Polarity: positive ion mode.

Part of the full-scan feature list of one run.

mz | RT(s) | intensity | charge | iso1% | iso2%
375.250 | 410 | 5.1e3 | - | - | -
507.268 | 410 | 8.7e3 | - | - | -
262.120 | 410 | 6.2e3 | - | - | -
419.274 | 410 | 4.6e3 | - | - | -
447.218 | 411 | 2.2e4 | 1 | 20 | -
523.235 | 411 | 8.3e3 | - | - | -
508.239 | 411 | 4.9e3 | - | - | -
488.246 | 411 | 4.5e3 | 1 | 29 | -
553.254 | 411 | 4.4e3 | - | - | -
490.262 | 411 | 2.5e4 | 1 | 21 | -
450.355 | 411 | 1.9e4 | 1 | 28 | -
280.300 | 411 | 1.1e4 | - | - | -
452.697 | 411 | 7.3e3 | - | - | -
470.233 | 411 | 5.8e3 | - | - | -
722.515 | 411 | 4.9e3 | 1 | 49 | -
471.287 | 411 | 4.5e3 | 2 | 68 | -
431.248 | 411 | 4.3e3 | - | - | -
428.584 | 411 | 1.7e4 | - | - | -
574.387 | 411 | 1.3e4 | 1 | 32 | -
346.269 | 412 | 1.0e4 | 1 | 19 | -
370.270 | 412 | 7.3e3 | - | - | -
324.289 | 412 | 1.3e4 | 1 | 24 | -
486.295 | 412 | 1.1e4 | 2 | 51 | -
267.665 | 412 | 9.0e3 | 2 | 31 | -
596.366 | 412 | 6.1e3 | - | - | -
348.289 | 412 | 4.6e3 | - | - | -
725.556 | 412 | 2.6e4 | - | - | -
518.358 | 412 | 1.7e4 | 1 | 23 | -
516.345 | 412 | 1.5e4 | 1 | 23 | -
566.275 | 413 | 8.4e3 | - | - | -
832.579 | 413 | 5.0e3 | - | - | -
302.615 | 413 | 4.9e3 | 2 | 29 | -
867.539 | 413 | 4.8e3 | 1 | 48 | -
588.256 | 413 | 4.7e3 | - | - | -
480.312 | 413 | 4.4e3 | - | - | -
477.230 | 413 | 3.7e4 | 1 | 18 | -
501.299 | 413 | 1.6e4 | 2 | 51 | -
310.310 | 413 | 8.0e3 | 1 | 29 | -
482.721 | 413 | 7.6e3 | - | - | -
273.166 | 413 | 7.6e3 | - | - | -
461.263 | 413 | 4.7e3 | 1 | 23 | -
538.242 | 413 | 8.9e3 | 1 | 32 | -
269.643 | 413 | 4.9e3 | - | - | -
522.327 | 414 | 2.7e4 | 2 | 54 | -
631.332 | 414 | 3.1e4 | 1 | 24 | -
487.278 | 414 | 2.3e4 | - | - | -
546.775 | 414 | 6.3e3 | - | - | -
530.376 | 414 | 6.0e3 | - | - | -
283.179 | 414 | 5.3e3 | - | - | -
543.344 | 415 | 2.8e4 | 2 | 60 | -
524.907 | 415 | 2.4e4 | 1 | 51 | -
506.359 | 415 | 2.1e4 | 1 | 23 | -
240.099 | 415 | 1.9e4 | - | - | -
323.638 | 415 | 1.6e4 | 2 | 37 | -
282.673 | 415 | 1.5e4 | - | - | -
625.312 | 415 | 1.3e4 | - | - | -
364.252 | 415 | 1.2e4 | 1 | 18 | -
290.664 | 415 | 1.2e4 | - | - | -
646.278 | 415 | 9.5e3 | 1 | 58 | -
273.674 | 415 | 7.5e3 | - | - | -
526.023 | 415 | 7.5e3 | - | - | -
592.347 | 415 | 7.4e3 | 1 | 41 | 21
544.341 | 415 | 6.0e3 | - | - | -
323.230 | 415 | 5.0e3 | - | - | -
283.664 | 415 | 4.3e3 | - | - | -
294.187 | 415 | 9.5e3 | 2 | 43 | -
315.650 | 415 | 6.5e3 | 2 | 45 | -
626.301 | 415 | 6.3e3 | - | - | -
332.629 | 415 | 5.3e3 | 2 | 41 | -
323.224 | 415 | 5.2e3 | - | - | -
312.362 | 416 | 8.7e3 | - | - | -
614.367 | 416 | 1.3e4 | 1 | 30 | -
279.092 | 416 | 1.2e4 | - | - | -
371.767 | 416 | 5.2e3 | - | - | -
400.378 | 417 | 8.2e3 | 1 | 31 | -
217.104 | 417 | 5.3e3 | - | - | -
450.285 | 417 | 4.6e3 | - | - | -
229.139 | 417 | 4.4e3 | - | - | -
184.984 | 417 | 6.9e3 | - | - | -
215.092 | 417 | 4.7e3 | - | - | -
413.272 | 417 | 4.4e3 | - | - | -
478.330 | 418 | 2.2e4 | - | - | -
91.505 | 418 | 8.3e3 | - | - | -
115.963 | 418 | 7.6e3 | - | - | -
125.087 | 418 | 6.9e3 | - | - | -
605.550 | 418 | 6.0e3 | 1 | 40 | -
125.084 | 418 | 7.0e3 | - | - | -
343.286 | 418 | 7.0e3 | 2 | 46 | -
625.391 | 418 | 5.5e3 | - | - | -
90.507 | 418 | 2.1e4 | - | - | -
140.998 | 418 | 1.2e4 | - | - | -
309.203 | 418 | 1.0e4 | - | - | -
399.769 | 418 | 8.6e3 | - | - | -
225.911 | 418 | 8.4e3 | - | - | -
234.040 | 418 | 4.9e3 | - | - | -
450.293 | 418 | 4.7e3 | - | - | -
537.340 | 419 | 9.7e3 | 1 | 33 | -
185.114 | 419 | 5.2e3 | - | - | -
627.536 | 419 | 4.9e3 | - | - | -
214.090 | 419 | 3.8e4 | - | - | -
98.961 | 419 | 1.5e4 | - | - | -
99.512 | 419 | 7.7e3 | - | - | -
548.294 | 419 | 6.6e3 | 1 | 24 | -
564.262 | 419 | 4.3e3 | - | - | -
508.341 | 419 | 1.4e4 | 1 | 24 | -
282.635 | 419 | 5.8e3 | - | - | -
603.534 | 419 | 4.4e3 | 1 | 41 | -
367.322 | 420 | 7.6e3 | - | - | -
808.582 | 420 | 4.0e4 | 1 | 40 | -
804.547 | 420 | 2.5e4 | 1 | 40 | -
385.292 | 420 | 1.8e4 | - | - | -
780.550 | 420 | 1.6e4 | 1 | 34 | -
830.565 | 420 | 1.5e4 | 1 | 40 | -
828.547 | 420 | 1.4e4 | 1 | 44 | -
778.534 | 420 | 1.3e4 | - | - | -
480.405 | 420 | 1.0e4 | - | - | -
832.582 | 420 | 1.0e4 | 1 | 34 | -
368.259 | 420 | 9.9e3 | - | - | -
448.292 | 420 | 9.6e3 | - | - | -
752.520 | 420 | 8.8e3 | - | - | -
588.259 | 420 | 6.0e3 | - | - | -
294.671 | 420 | 5.6e3 | 2 | 43 | -
644.496 | 420 | 5.6e3 | - | - | -
574.386 | 420 | 4.6e3 | - | - | -
806.565 | 420 | 2.1e4 | - | - | -
810.594 | 420 | 1.5e4 | 1 | 32 | -
399.218 | 420 | 1.4e4 | - | - | -
583.268 | 420 | 7.7e3 | - | - | -
867.542 | 420 | 7.4e3 | - | - | -
441.185 | 420 | 6.6e3 | 1 | 24 | -
302.615 | 420 | 6.1e3 | - | - | -
459.222 | 420 | 5.9e3 | - | - | -
151.033 | 421 | 7.1e3 | - | - | -
480.271 | 421 | 5.1e3 | - | - | -
566.276 | 421 | 2.0e4 | - | - | -
518.253 | 421 | 1.8e4 | 1 | 17 | -
520.774 | 421 | 1.4e4 | 1 | 16 | -
512.282 | 421 | 9.8e3 | 2 | 75 | -
529.252 | 421 | 9.5e3 | - | - | -
271.980 | 421 | 8.5e3 | - | - | -
367.181 | 421 | 5.7e3 | 2 | 43 | -
579.268 | 421 | 4.8e3 | - | - | -
516.344 | 421 | 4.7e3 | - | - | -
770.914 | 421 | 4.6e3 | 2 | 55 | -
760.927 | 421 | 2.1e4 | 2 | 78 | -
500.244 | 421 | 1.5e4 | - | - | -
290.138 | 421 | 1.5e4 | - | - | -
958.543 | 421 | 1.2e4 | 1 | 51 | -
252.649 | 421 | 1.1e4 | 2 | 37 | -
501.527 | 421 | 9.0e3 | - | - | -
270.144 | 421 | 7.9e3 | - | - | -
459.216 | 421 | 7.8e3 | - | - | -
503.292 | 421 | 7.2e3 | 2 | 41 | -
262.637 | 421 | 6.4e3 | - | - | -
752.936 | 421 | 6.1e3 | 1 | 62 | -
994.101 | 421 | 5.8e3 | 2 | 67 | -
281.151 | 421 | 5.5e3 | - | - | -
270.625 | 421 | 5.4e3 | - | - | -
769.911 | 421 | 5.4e3 | - | - | -
262.153 | 421 | 5.3e3 | - | - | -
268.626 | 421 | 5.0e3 | - | - | -
600.465 | 421 | 4.6e3 | - | - | -
485.152 | 422 | 2.9e4 | - | - | -
464.703 | 422 | 2.0e4 | - | - | -
940.533 | 422 | 1.3e4 | 1 | 48 | -
963.956 | 422 | 1.0e4 | - | - | -
421.271 | 422 | 2.8e4 | 1 | 20 | -
341.639 | 422 | 1.4e4 | - | - | -
773.964 | 422 | 4.4e3 | 2 | 94 | -
781.948 | 422 | 1.0e4 | 2 | 79 | -
532.807 | 422 | 5.5e3 | - | - | -
531.308 | 423 | 3.2e4 | 2 | 52 | -
522.556 | 423 | 1.4e4 | - | - | -
515.832 | 423 | 6.0e3 | - | - | -
531.538 | 423 | 1.4e4 | - | - | -
500.801 | 423 | 1.4e4 | - | - | -
491.794 | 423 | 9.1e3 | 2 | 53 | -
533.307 | 423 | 6.5e3 | - | - | -
283.179 | 423 | 8.9e3 | - | - | -
506.589 | 423 | 6.6e3 | - | - | -
527.751 | 424 | 1.5e4 | - | - | -
794.991 | 424 | 1.2e4 | 2 | 85 | -
688.523 | 424 | 6.3e3 | 1 | 37 | -
816.009 | 424 | 6.0e3 | 2 | 56 | -
982.580 | 424 | 5.2e3 | 1 | 52 | 26
797.037 | 424 | 2.5e4 | 2 | 98 | -
273.674 | 424 | 2.3e4 | 2 | 41 | -
806.550 | 424 | 2.2e4 | - | - | -
814.009 | 424 | 2.0e4 | 2 | 86 | -
627.725 | 424 | 1.8e4 | - | - | -
272.656 | 424 | 8.0e3 | - | - | -
807.028 | 424 | 7.5e3 | - | - | -
289.651 | 424 | 6.7e3 | - | - | -
314.028 | 424 | 5.8e3 | - | - | -
805.315 | 424 | 5.7e3 | 2 | 86 | -
159.946 | 424 | 4.4e3 | - | - | -
294.188 | 424 | 3.3e4 | 2 | 45 | -
311.162 | 424 | 1.8e4 | 2 | 39 | -
281.964 | 424 | 1.2e4 | - | - | -
543.583 | 424 | 9.2e3 | - | - | -
